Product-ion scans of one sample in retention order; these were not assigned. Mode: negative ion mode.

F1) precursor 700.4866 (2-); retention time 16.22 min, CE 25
<peaks>
> 75.722   7
> 80.349   7
> 91.061   6
> 98.270   8
> 122.431   7
> 128.554   7
> 152.995   18
> 154.967   6
> 255.232   100
> 256.235   8
> 263.998   10
> 265.580   6
> 279.233   70
> 280.235   9
> 281.249   78
> 282.250   9
> 301.216   23
> 391.225   41
> 415.222   9
> 417.242   12
> 509.003   7
</peaks>

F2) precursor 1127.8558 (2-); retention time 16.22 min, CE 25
<peaks>
> 78.664   29
> 85.395   30
> 168.032   30
> 227.506   60
> 255.232   97
> 279.233   89
> 281.248   100
> 298.969   31
> 391.226   48
> 700.496   35
> 700.987   32
> 714.904   32
> 916.664   29
> 1067.616   32
> 1404.877   30
</peaks>

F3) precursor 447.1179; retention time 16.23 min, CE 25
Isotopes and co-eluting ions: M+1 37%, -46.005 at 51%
<peaks>
> 85.002   74
> 101.864   90
> 350.398   71
> 385.188   73
> 401.116   100
</peaks>

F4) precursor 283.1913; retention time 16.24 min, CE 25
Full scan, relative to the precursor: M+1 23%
<peaks>
> 138.018   11
> 148.110   10
> 231.132   16
> 265.180   26
> 283.194   100
</peaks>

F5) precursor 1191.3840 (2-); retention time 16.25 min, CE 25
<peaks>
> 134.778   26
> 180.945   30
> 205.521   25
> 231.319   28
> 232.493   28
> 279.233   100
> 281.248   96
> 559.233   41
> 609.525   34
> 1712.970   37
</peaks>

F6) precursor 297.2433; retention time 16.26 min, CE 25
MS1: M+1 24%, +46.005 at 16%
<peaks>
> 232.025   4
> 272.767   3
> 297.243   100
</peaks>

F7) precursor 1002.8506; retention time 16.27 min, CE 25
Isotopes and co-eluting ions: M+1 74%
<peaks>
> 94.897   7
> 127.157   7
> 207.178   8
> 283.241   29
> 301.236   23
> 327.232   100
> 582.940   8
> 623.221   8
> 877.126   7
</peaks>

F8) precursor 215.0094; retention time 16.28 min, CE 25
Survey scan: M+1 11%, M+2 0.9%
<peaks>
> 214.960   1
> 214.970   1
> 215.009   100
> 215.058   1
> 215.072   1
> 215.128   1
</peaks>

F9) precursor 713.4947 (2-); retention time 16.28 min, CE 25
<peaks>
> 81.929   3
> 107.656   3
> 116.015   3
> 141.777   3
> 152.994   14
> 228.937   4
> 255.232   41
> 256.237   5
> 257.880   4
> 279.233   50
> 280.237   7
> 281.248   100
> 282.251   14
> 391.226   15
> 392.230   3
> 415.226   13
> 417.239   10
> 648.395   3
> 713.491   7
> 1053.566   3
> 1075.488   4
> 1145.748   6
> 1213.530   3
> 1331.893   4
> 1372.453   3
</peaks>

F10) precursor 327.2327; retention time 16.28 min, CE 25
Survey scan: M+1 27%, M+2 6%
<peaks>
> 75.008   30
> 110.937   30
> 230.130   33
> 283.243   100
</peaks>

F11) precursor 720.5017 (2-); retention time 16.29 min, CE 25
<peaks>
> 82.624   59
> 109.339   54
> 123.351   55
> 168.043   60
> 217.525   70
> 227.525   77
> 227.545   100
> 279.231   80
> 281.249   87
> 301.226   72
> 309.397   72
> 366.672   60
> 555.919   66
> 987.527   68
</peaks>

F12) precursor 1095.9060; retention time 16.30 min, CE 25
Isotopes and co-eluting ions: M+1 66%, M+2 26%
<peaks>
> 78.958   7
> 115.098   4
> 168.043   15
> 226.210   3
> 255.233   28
> 281.248   3
> 283.264   4
> 549.629   3
> 720.177   3
> 753.626   8
> 779.644   58
> 1035.884   100
</peaks>

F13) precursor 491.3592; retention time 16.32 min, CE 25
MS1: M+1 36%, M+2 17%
<peaks>
> 110.944   24
> 170.095   29
> 301.211   100
> 301.250   48
> 329.248   28
> 468.561   27
</peaks>

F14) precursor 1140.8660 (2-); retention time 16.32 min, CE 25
<peaks>
> 105.001   27
> 136.373   30
> 172.793   32
> 255.234   79
> 279.232   42
> 281.249   100
> 301.216   44
> 511.716   34
> 554.576   32
> 623.072   29
> 698.243   31
> 1110.228   31
> 1508.619   32
> 1802.546   39
</peaks>

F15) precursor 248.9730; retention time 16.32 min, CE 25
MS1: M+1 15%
<peaks>
> 112.984   1
> 248.973   100
</peaks>

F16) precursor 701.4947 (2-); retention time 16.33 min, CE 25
<peaks>
> 75.438   3
> 79.344   3
> 87.657   3
> 89.413   2
> 98.274   3
> 110.943   4
> 152.995   13
> 197.662   3
> 255.233   69
> 256.237   5
> 279.233   4
> 281.248   100
> 281.274   2
> 282.253   14
> 301.237   7
> 391.225   25
> 392.225   4
> 417.236   9
> 438.015   3
> 569.365   5
> 701.495   5
> 1121.737   5
</peaks>

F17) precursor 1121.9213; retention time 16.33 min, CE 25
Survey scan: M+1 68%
<peaks>
> 97.031   6
> 111.976   5
> 168.042   14
> 281.249   19
> 283.264   12
> 301.228   7
> 344.904   6
> 501.892   6
> 682.999   6
> 777.627   15
> 779.640   46
> 815.443   6
> 1061.898   100
</peaks>

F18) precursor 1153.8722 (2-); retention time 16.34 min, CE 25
<peaks>
> 118.181   5
> 152.995   11
> 230.544   6
> 251.325   6
> 255.233   57
> 256.237   7
> 279.233   18
> 280.237   8
> 281.249   100
> 281.283   4
> 282.250   12
> 301.230   7
> 391.225   22
> 417.240   11
> 476.451   6
> 701.489   13
> 701.992   8
> 746.782   6
</peaks>

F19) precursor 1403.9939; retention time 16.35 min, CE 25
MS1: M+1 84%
<peaks>
> 78.958   25
> 96.968   4
> 124.866   3
> 152.995   39
> 186.064   3
> 255.233   100
> 256.237   3
> 281.213   3
> 281.248   56
> 301.231   6
> 391.225   55
> 409.238   17
> 417.241   13
> 673.482   78
> 729.505   5
> 809.472   8
> 1177.325   3
> 1403.995   55
</peaks>

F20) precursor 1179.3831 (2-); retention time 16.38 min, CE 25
<peaks>
> 76.287   9
> 77.818   9
> 79.697   7
> 81.671   8
> 91.059   9
> 104.421   8
> 112.576   8
> 148.092   8
> 152.995   15
> 255.232   26
> 279.233   75
> 280.235   17
> 281.248   100
> 282.252   16
> 307.265   21
> 307.951   11
> 342.875   8
> 391.227   14
> 417.243   14
> 426.253   11
> 714.497   11
</peaks>

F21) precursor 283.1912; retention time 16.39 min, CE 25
<peaks>
> 85.021   8
> 221.191   9
> 239.203   10
> 265.180   17
> 283.194   100
</peaks>

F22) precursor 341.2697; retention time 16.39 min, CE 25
<peaks>
> 75.008   100
> 89.024   19
> 101.023   18
> 179.056   18
> 281.088   18
> 283.263   45
> 288.211   15
> 297.243   63
> 301.230   40
> 341.270   29
</peaks>

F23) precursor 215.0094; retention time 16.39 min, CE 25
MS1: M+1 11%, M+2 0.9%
<peaks>
> 154.947   1
> 215.009   100
</peaks>

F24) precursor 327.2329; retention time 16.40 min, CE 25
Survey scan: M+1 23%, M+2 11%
<peaks>
> 75.008   16
> 197.083   12
> 211.241   13
> 232.049   14
> 281.248   14
> 283.244   63
> 301.202   23
> 301.241   27
> 327.229   100
</peaks>

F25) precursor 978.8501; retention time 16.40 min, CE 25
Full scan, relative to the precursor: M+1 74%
<peaks>
> 220.006   5
> 301.225   18
> 303.232   100
> 307.205   6
> 327.233   8
> 505.595   6
> 738.115   6
</peaks>

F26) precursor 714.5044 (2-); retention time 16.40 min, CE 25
<peaks>
> 99.883   6
> 139.665   6
> 152.995   16
> 168.048   7
> 171.530   7
> 183.056   7
> 191.698   7
> 255.233   90
> 256.235   16
> 279.233   84
> 281.248   100
> 282.252   24
> 283.263   17
> 301.229   25
> 303.384   7
> 307.263   27
> 335.507   6
> 391.223   21
> 450.015   7
> 714.505   34
</peaks>

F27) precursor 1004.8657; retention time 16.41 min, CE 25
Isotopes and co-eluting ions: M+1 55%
<peaks>
> 131.139   55
> 139.854   56
> 151.082   65
> 230.216   100
> 329.248   73
> 485.313   55
> 568.931   62
> 613.778   54
</peaks>

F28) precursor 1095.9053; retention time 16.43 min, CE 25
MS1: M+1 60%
<peaks>
> 201.085   12
> 237.774   13
> 255.233   25
> 281.248   15
> 753.625   29
> 779.647   51
> 1035.880   100
> 1075.234   11
</peaks>

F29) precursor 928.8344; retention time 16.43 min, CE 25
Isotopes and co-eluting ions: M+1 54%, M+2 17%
<peaks>
> 159.169   5
> 253.217   48
> 255.233   100
> 281.248   18
> 301.205   10
> 301.238   10
> 373.457   7
> 421.896   7
> 537.799   7
> 721.363   6
> 801.657   7
> 866.760   7
</peaks>

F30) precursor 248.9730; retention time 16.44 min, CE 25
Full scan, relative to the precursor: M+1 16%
<peaks>
> 112.985   2
> 248.973   100
</peaks>

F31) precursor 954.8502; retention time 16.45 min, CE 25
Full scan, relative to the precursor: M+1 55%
<peaks>
> 136.868   5
> 167.089   6
> 276.161   7
> 279.232   20
> 281.249   100
> 301.202   12
> 301.239   13
> 308.112   8
> 404.710   6
> 419.063   6
> 600.281   7
> 621.009   7
> 639.583   7
</peaks>

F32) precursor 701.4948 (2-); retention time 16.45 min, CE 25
<peaks>
> 81.818   6
> 144.892   7
> 152.995   14
> 255.233   79
> 256.236   21
> 281.249   100
> 282.252   32
> 301.196   12
> 301.236   15
> 391.227   15
> 392.227   12
> 423.800   7
> 926.518   7
</peaks>

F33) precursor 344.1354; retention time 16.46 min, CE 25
<peaks>
> 89.037   77
> 172.903   92
> 193.018   87
> 214.000   100
</peaks>

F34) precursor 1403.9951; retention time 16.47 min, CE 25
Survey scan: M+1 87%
<peaks>
> 78.958   27
> 119.069   4
> 152.995   33
> 168.051   4
> 191.957   4
> 201.989   4
> 255.232   100
> 281.248   52
> 301.211   13
> 391.225   45
> 409.235   21
> 417.239   12
> 673.480   65
> 729.507   8
> 809.475   7
> 1403.986   51
</peaks>

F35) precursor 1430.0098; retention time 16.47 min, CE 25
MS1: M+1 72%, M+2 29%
<peaks>
> 78.958   54
> 152.995   68
> 175.890   10
> 255.233   100
> 265.053   9
> 279.233   24
> 280.236   16
> 281.249   69
> 282.248   13
> 283.264   24
> 301.227   33
> 307.265   15
> 391.225   44
> 392.229   11
> 409.232   12
> 417.241   15
> 538.639   12
> 673.479   36
> 699.493   34
> 1430.007   92
</peaks>

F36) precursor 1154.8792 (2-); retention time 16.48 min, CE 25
<peaks>
> 92.529   12
> 98.265   12
> 102.167   12
> 134.351   11
> 144.895   13
> 152.995   16
> 161.280   12
> 255.233   67
> 279.232   16
> 281.249   100
> 282.253   26
> 301.207   21
> 391.229   28
> 417.243   15
> 577.062   14
> 702.000   33
> 978.159   13
> 1231.280   13
</peaks>

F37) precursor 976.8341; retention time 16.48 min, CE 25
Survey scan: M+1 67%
<peaks>
> 305.078   55
> 327.235   100
> 373.233   61
> 400.934   57
> 432.884   62
> 495.962   57
</peaks>

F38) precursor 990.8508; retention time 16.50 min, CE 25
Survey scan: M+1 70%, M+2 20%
<peaks>
> 78.665   12
> 136.642   10
> 164.738   12
> 229.449   15
> 283.242   26
> 301.232   12
> 327.232   100
</peaks>

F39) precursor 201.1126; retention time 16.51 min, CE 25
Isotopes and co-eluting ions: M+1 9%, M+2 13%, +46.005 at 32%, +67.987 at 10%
<peaks>
> 97.028   7
> 99.008   4
> 99.925   3
> 110.944   3
> 112.939   3
> 139.075   6
> 139.112   27
> 157.086   11
> 158.892   16
> 159.893   4
> 182.978   3
> 183.067   4
> 183.102   12
> 201.112   100
</peaks>

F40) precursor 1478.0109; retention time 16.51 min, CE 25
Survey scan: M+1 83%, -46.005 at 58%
<peaks>
> 78.958   19
> 83.878   10
> 111.893   9
> 152.995   37
> 197.232   12
> 222.910   10
> 279.232   100
> 280.237   13
> 281.249   15
> 283.264   16
> 301.214   10
> 415.226   28
> 433.237   16
> 618.790   11
> 647.227   12
> 697.482   19
> 699.493   12
> 723.501   19
> 846.947   10
> 1478.000   39
</peaks>

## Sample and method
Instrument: Thermo Q Exactive Plus Orbitrap
Study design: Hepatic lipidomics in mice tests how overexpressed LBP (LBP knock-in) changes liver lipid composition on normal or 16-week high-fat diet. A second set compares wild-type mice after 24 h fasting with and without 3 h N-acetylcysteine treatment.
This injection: run type: pooled QC; method: negative mode, reversed phase C18; material: Liver; chromatography: Reversed phase; ACQUITY UPLC CSH C18 (100 x 2.1mm,1.7um)
Study: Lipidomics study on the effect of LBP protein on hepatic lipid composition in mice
